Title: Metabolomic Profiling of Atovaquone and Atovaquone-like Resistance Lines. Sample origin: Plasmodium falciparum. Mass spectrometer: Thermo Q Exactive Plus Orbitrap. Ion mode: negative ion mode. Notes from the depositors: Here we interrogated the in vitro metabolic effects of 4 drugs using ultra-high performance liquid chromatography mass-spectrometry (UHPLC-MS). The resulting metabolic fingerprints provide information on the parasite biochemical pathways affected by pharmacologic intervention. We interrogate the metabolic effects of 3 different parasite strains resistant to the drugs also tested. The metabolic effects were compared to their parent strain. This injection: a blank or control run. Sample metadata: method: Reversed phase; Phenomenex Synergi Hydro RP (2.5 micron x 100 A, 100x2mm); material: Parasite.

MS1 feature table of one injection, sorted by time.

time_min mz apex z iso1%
17.37 496.303 5.7e4 - -
17.38 390.152 2.2e5 1 16
17.38 336.180 1.5e5 - -
17.38 402.250 9.3e4 1 27
17.38 624.533 7.8e4 1 38
17.38 495.308 7.6e4 - -
17.38 504.345 6.7e4 - -
17.38 595.444 6.0e4 - -
17.38 427.282 5.4e4 - -
17.39 262.122 1.7e5 1 15
17.39 557.282 1.6e5 - -
17.39 466.329 1.3e5 1 27
17.39 464.263 1.3e5 1 23
17.39 452.314 1.2e5 - -
17.39 442.282 1.1e5 1 21
17.39 399.251 1.0e5 - -
17.39 366.140 8.0e4 - -
17.39 543.402 7.1e4 1 32
17.39 522.271 5.9e4 1 36
17.40 480.308 2.0e5 1 29
17.40 483.307 1.4e5 1 27
17.40 467.313 1.2e5 1 27
17.40 289.162 1.1e5 - -
17.40 551.265 1.0e5 1 31
17.41 525.355 2.9e5 1 31
17.41 502.290 9.5e4 1 29
17.41 461.264 8.7e4 1 33
17.42 439.282 2.8e5 1 22
17.42 384.135 2.1e5 1 14
17.42 450.299 1.4e5 1 29
17.42 324.122 1.3e5 1 15
17.42 509.323 1.2e5 1 27
17.42 264.118 8.1e4 - -
17.42 318.192 7.4e4 - -
17.42 346.094 7.2e4 - -
17.42 584.465 6.4e4 - -
17.42 702.419 6.1e4 1 59
17.43 549.389 4.1e5 1 29
17.43 457.328 3.0e5 1 26
17.43 284.104 1.8e5 1 12
17.43 311.123 1.7e5 - -
17.43 292.154 1.4e5 1 16
17.43 540.366 1.3e5 1 34
17.43 973.548 1.1e5 1 65
17.43 372.240 1.0e5 - -
17.43 967.531 1.0e5 1 62
17.43 482.324 8.2e4 - -
17.43 524.287 7.7e4 - -
17.43 413.272 7.7e4 - -
17.43 485.323 6.8e4 - -
17.43 512.334 6.3e4 - -
17.43 467.276 6.0e4 - -
17.43 477.295 5.6e4 - -
17.43 512.370 5.3e4 - -
17.44 584.287 2.4e5 1 31
17.44 522.355 2.1e5 1 31
17.44 494.324 1.7e5 1 30
17.44 287.166 1.7e5 - -
17.44 334.165 6.8e4 - -
17.44 400.234 6.7e4 1 29
17.44 326.070 6.1e4 - -
17.45 413.264 2.2e5 - -
17.45 434.303 2.2e5 1 27
17.45 523.339 1.2e5 - -
17.45 413.273 7.1e4 - -
17.45 508.339 6.7e4 - -
17.46 417.156 2.9e5 1 30
17.46 437.303 2.8e5 1 26
17.46 453.370 6.3e4 - -
17.46 486.319 6.1e4 - -
17.46 491.274 5.8e4 - -
17.46 510.355 5.5e4 - -
17.46 389.230 5.4e4 - -
17.47 330.177 1.4e5 - -
17.47 259.119 5.5e4 - -
17.48 470.324 1.4e5 - -
17.48 346.186 7.9e4 - -
17.48 352.174 5.8e4 - -
17.49 524.371 1.3e5 1 28
17.49 580.434 1.2e5 1 31
17.49 408.237 1.2e5 - -
17.49 296.260 7.8e4 - -
17.50 351.266 7.7e4 1 22
17.52 442.206 2.3e5 1 23
17.52 497.324 1.7e5 1 23
17.52 429.278 7.1e4 - -
17.53 441.298 1.9e5 1 27
17.53 468.308 5.6e4 - -
17.54 465.297 1.8e5 1 28
17.54 456.345 1.8e5 1 26
17.55 275.075 1.5e5 1 15
17.55 478.327 7.0e4 - -
17.56 468.345 3.9e5 1 26
17.56 481.329 1.9e5 1 27
17.57 311.195 9.8e4 1 16
17.57 443.314 9.5e4 1 26
17.57 308.128 7.4e4 - -
17.58 284.223 2.0e5 - -
17.58 264.161 5.8e4 - -
17.59 298.166 1.8e5 1 18
17.60 272.151 3.2e5 1 14
17.60 314.198 2.3e5 1 20
17.60 568.470 1.9e5 1 31
17.60 281.224 1.0e5 - -
17.60 277.169 7.5e4 - -
17.60 291.172 5.9e4 - -
17.60 335.217 5.4e4 - -
17.61 429.370 6.7e4 1 27
17.61 297.135 6.3e4 - -
17.63 481.293 1.9e5 1 26
17.64 318.184 3.1e5 1 19
17.64 398.032 2.2e5 1 8
17.64 328.213 2.0e5 1 17
17.64 377.295 1.0e5 1 29
17.64 357.313 9.8e4 - -
17.64 370.260 9.7e4 1 20
17.64 387.323 8.9e4 1 21
17.64 512.407 7.1e4 1 30
17.64 345.240 6.3e4 - -
17.65 442.318 1.6e5 1 24
17.65 307.164 1.0e5 - -
17.65 496.329 8.2e4 - -
17.65 495.345 7.3e4 1 31
17.65 319.138 5.9e4 - -
17.66 287.179 6.1e4 - -
17.67 498.344 8.4e4 1 28
17.67 497.360 5.4e4 - -
17.68 510.391 2.0e5 1 32
17.68 282.244 1.5e5 1 20
17.68 319.216 9.1e4 - -
17.68 459.308 7.1e4 - -
17.68 442.282 5.6e4 - -
17.68 410.291 5.6e4 - -
17.69 292.177 1.7e5 1 14
17.69 321.154 1.3e5 - -
17.69 320.157 6.1e4 - -
17.69 265.127 6.0e4 - -
17.69 369.276 5.5e4 - -
17.70 284.187 2.7e5 1 19
17.70 292.192 1.7e5 1 17
17.70 283.239 1.2e5 1 18
17.70 411.323 6.1e4 - -
17.71 583.470 3.2e5 1 31
17.71 443.349 9.1e4 - -
17.72 271.155 8.4e4 - -
17.73 382.258 3.1e5 1 16
17.73 584.501 2.4e5 1 37
17.73 329.245 1.4e5 1 21
17.73 459.381 1.4e5 1 31
17.73 599.464 1.1e5 1 27
17.73 531.438 7.9e4 - -
17.73 523.412 6.7e4 - -
17.73 297.135 6.5e4 - -
17.73 396.243 5.8e4 - -
17.73 458.276 5.6e4 - -
17.73 539.407 5.4e4 - -
17.74 542.454 1.8e5 1 32
17.74 460.365 1.7e5 1 29
17.74 362.272 1.7e5 1 15
17.74 601.516 1.5e5 1 35
17.74 541.349 1.4e5 1 31
17.74 530.454 1.3e5 1 34
17.74 515.443 1.0e5 1 32
17.74 328.286 9.6e4 - -
17.74 371.292 9.1e4 - -
17.74 286.202 8.9e4 - -
17.74 510.428 8.3e4 1 40
17.74 404.286 7.4e4 - -
17.74 255.066 6.9e4 - -
17.74 415.318 6.5e4 - -
17.74 640.564 6.5e4 1 44
17.74 545.417 6.0e4 - -
17.74 517.422 6.0e4 - -
17.74 357.276 5.8e4 - -
17.74 254.249 5.7e4 - -
17.74 558.449 5.4e4 - -
17.75 527.407 3.7e5 1 31
17.75 543.402 2.1e5 1 28
17.75 598.480 8.3e4 - -
17.75 555.438 7.0e4 - -
17.75 509.432 6.9e4 - -
17.75 367.260 5.5e4 - -
17.75 565.384 5.4e4 - -
17.76 567.475 2.4e5 1 28
17.76 568.506 2.2e5 1 29
17.76 326.234 1.6e5 1 21
17.76 492.417 1.4e5 1 35
17.76 324.143 1.4e5 1 18
17.76 607.503 1.3e5 1 40
17.76 526.459 1.2e5 1 34
17.76 582.449 7.1e4 - -
17.76 472.339 6.0e4 - -
17.76 497.396 5.7e4 - -
17.76 383.292 5.6e4 - -
17.76 567.438 5.5e4 - -
17.77 485.287 2.3e5 1 29
17.77 585.521 2.0e5 1 37
17.77 549.388 1.7e5 1 32
17.77 380.248 3.6e5 1 17
17.77 347.168 2.2e5 - -
17.77 344.281 1.2e5 - -
17.77 338.270 1.2e5 1 25
17.77 626.585 8.2e4 1 35
17.77 320.236 8.0e4 - -
17.77 486.319 7.1e4 - -
17.78 591.508 3.8e5 1 40
17.78 508.412 2.5e5 1 30
17.78 524.407 2.1e5 1 37
17.78 376.307 1.5e5 1 27
17.78 357.240 1.3e5 1 22
17.78 444.370 1.2e5 1 23
17.78 352.247 1.1e5 1 21
17.78 314.270 1.0e5 - -
17.78 528.438 8.6e4 1 38
17.78 404.300 7.9e4 - -
17.78 350.268 7.0e4 - -
17.78 541.386 6.6e4 - -
17.78 370.224 5.4e4 - -
17.79 330.265 1.1e5 - -
17.79 448.266 1.1e5 1 29
17.79 401.302 8.7e4 - -
17.79 582.485 8.3e4 1 34
17.79 596.464 7.5e4 - -
17.79 388.291 7.3e4 - -
17.79 466.351 6.9e4 - -
17.79 252.197 5.4e4 - -
17.80 466.292 4.0e5 1 25
17.80 499.448 1.6e5 1 30
17.80 549.425 8.5e4 - -
17.80 525.391 6.3e4 - -
17.81 485.360 4.0e5 1 26
17.81 466.329 3.1e5 1 26
17.81 348.201 3.0e5 1 15
17.81 317.208 2.3e5 1 16
17.81 402.286 1.6e5 1 23
17.81 347.204 1.3e5 - -
17.81 257.187 1.3e5 - -
17.81 278.153 9.7e4 - -
17.81 499.412 8.3e4 1 34
17.81 399.287 8.0e4 - -
17.81 457.365 7.8e4 - -
17.81 304.193 6.7e4 - -
17.81 447.298 6.6e4 - -
17.81 526.422 6.3e4 - -
17.82 324.179 1.3e5 - -
17.82 394.294 6.7e4 - -
17.83 295.203 1.4e5 1 17
17.83 653.559 1.1e5 1 41
17.83 383.255 9.9e4 - -
17.83 471.380 7.4e4 - -
17.83 455.349 5.4e4 - -
17.84 497.433 3.1e5 1 33
17.84 529.422 2.8e5 1 28
17.84 523.375 1.0e5 1 24
17.84 581.454 9.5e4 - -
17.84 355.224 6.8e4 - -
17.84 273.182 6.2e4 - -
17.84 387.287 6.0e4 - -
17.84 356.244 5.9e4 - -
17.84 500.432 5.5e4 - -
17.84 553.459 5.4e4 - -
17.85 388.271 2.3e5 1 26
17.85 297.182 2.3e5 1 15
17.85 264.137 1.7e5 - -
17.85 454.329 9.0e4 - -
17.86 565.459 3.5e5 1 33
17.86 316.169 1.0e5 - -
17.86 440.302 6.5e4 - -
17.86 266.134 5.5e4 - -
17.87 326.197 2.0e5 1 16
17.87 275.187 1.9e5 1 17
17.87 279.208 1.7e5 - -
17.87 452.314 1.5e5 1 24
17.87 355.260 1.3e5 - -
17.87 331.224 8.5e4 - -
17.87 368.245 8.5e4 - -
17.87 332.208 6.0e4 - -
17.87 327.265 5.4e4 - -
17.89 533.393 2.4e5 1 30
17.89 453.442 1.3e5 1 37
17.89 399.360 5.5e4 - -
17.90 284.151 1.9e5 1 15
17.90 595.444 1.8e5 1 34
17.90 390.152 1.1e5 - -
17.90 500.334 1.0e5 1 26
17.90 557.282 6.6e4 - -
17.91 439.318 3.6e5 1 27
17.91 294.132 1.1e5 - -
17.91 491.311 1.0e5 - -
17.91 506.360 9.5e4 1 39
17.91 580.433 9.2e4 - -
17.91 429.278 5.3e4 - -
17.92 491.274 1.3e5 1 21
17.92 465.297 5.6e4 - -
17.93 385.271 2.9e5 - -
17.93 436.319 2.5e5 1 25
17.93 526.386 1.7e5 1 32
17.93 324.122 1.6e5 - -
17.93 543.365 8.9e4 - -
17.93 346.094 7.4e4 - -
17.93 336.179 7.4e4 - -
17.93 410.141 5.8e4 - -
17.93 527.334 5.4e4 - -
17.94 973.548 2.7e5 1 56
17.94 480.344 2.0e5 1 31
17.94 284.104 1.9e5 1 14
17.94 262.121 1.6e5 - -
17.94 718.397 1.2e5 1 38
17.94 261.171 1.2e5 - -
17.94 330.177 1.1e5 - -
17.94 524.286 1.0e5 1 33
17.94 292.154 8.2e4 - -
17.94 334.165 7.5e4 - -
17.94 967.531 6.2e4 1 61
17.95 524.371 3.0e5 1 32
17.95 253.192 2.0e5 - -
17.95 413.267 1.7e5 - -
17.95 539.334 1.5e5 1 36
17.95 290.158 1.4e5 - -
17.95 436.220 1.0e5 - -
17.95 366.140 8.3e4 - -
17.95 384.134 7.9e4 - -
17.95 499.302 7.8e4 - -
17.95 336.161 5.6e4 - -
17.95 380.078 5.6e4 - -
17.96 298.943 2.9e5 - -
17.96 300.182 2.8e5 - -
17.96 311.123 1.7e5 - -
17.96 497.323 1.6e5 1 23
17.96 498.355 9.5e4 - -
17.96 288.163 9.0e4 - -
17.96 326.070 8.4e4 - -
17.96 442.282 7.1e4 - -
17.97 272.150 3.2e5 1 14
17.97 540.365 2.1e5 1 33
17.97 322.133 1.6e5 - -
17.97 511.339 1.6e5 1 28
17.97 507.305 1.3e5 1 28
17.97 490.290 1.1e5 1 32
17.97 481.292 1.0e5 - -
17.97 552.402 8.0e4 - -
17.97 686.512 5.8e4 1 37
17.97 286.101 5.7e4 - -
17.97 264.118 5.5e4 - -
17.98 555.329 7.6e4 - -
17.99 328.177 1.9e5 1 21
17.99 507.269 1.6e5 1 31
17.99 538.349 1.5e5 1 35
17.99 524.343 1.0e5 - -
17.99 427.281 8.7e4 - -
17.99 510.355 5.8e4 - -
18.00 470.324 3.8e5 1 25
18.00 484.339 1.3e5 - -
18.00 521.323 1.2e5 1 30
18.00 644.308 6.0e4 - -
18.00 252.124 5.5e4 - -
18.01 439.282 1.5e5 - -
18.01 483.308 9.2e4 - -
18.01 449.303 8.4e4 - -
18.01 318.192 7.3e4 - -
18.01 508.339 6.4e4 - -
18.02 452.266 4.1e5 - -
18.02 523.339 3.4e5 - -
18.02 294.171 3.0e5 1 19
18.02 485.340 2.4e5 1 28
18.02 345.281 2.3e5 - -
18.02 260.150 1.6e5 1 14
18.02 256.228 1.4e5 1 20
18.02 482.360 1.3e5 1 25
18.02 569.526 7.1e4 1 46
18.02 389.230 5.5e4 - -
18.02 366.263 2.7e5 1 19
18.02 529.348 9.6e4 - -
18.02 317.208 9.3e4 - -
18.02 457.401 7.8e4 - -
18.03 533.394 2.2e5 1 36
18.03 513.427 9.2e4 1 42
18.04 443.386 9.0e4 1 31
18.04 380.248 5.5e4 - -
18.05 303.193 1.4e5 - -
18.05 542.381 7.5e4 - -
18.06 343.261 2.8e5 - -
18.06 495.344 1.5e5 1 32
18.07 512.371 1.4e5 1 27
18.07 302.234 1.0e5 - -
18.07 260.187 7.8e4 - -
18.07 594.449 7.6e4 1 26
18.07 389.288 5.4e4 - -
18.08 499.449 1.6e5 1 29
18.09 527.443 6.5e4 - -
18.10 390.285 1.1e5 1 23
18.10 408.237 8.5e4 - -
18.10 374.292 7.6e4 - -
18.10 470.397 7.5e4 - -
18.10 499.339 7.0e4 - -
18.10 525.428 6.2e4 - -
18.11 497.360 1.9e5 1 31
18.11 250.158 8.1e4 - -
18.11 402.287 5.6e4 - -
18.12 483.345 3.1e5 1 24
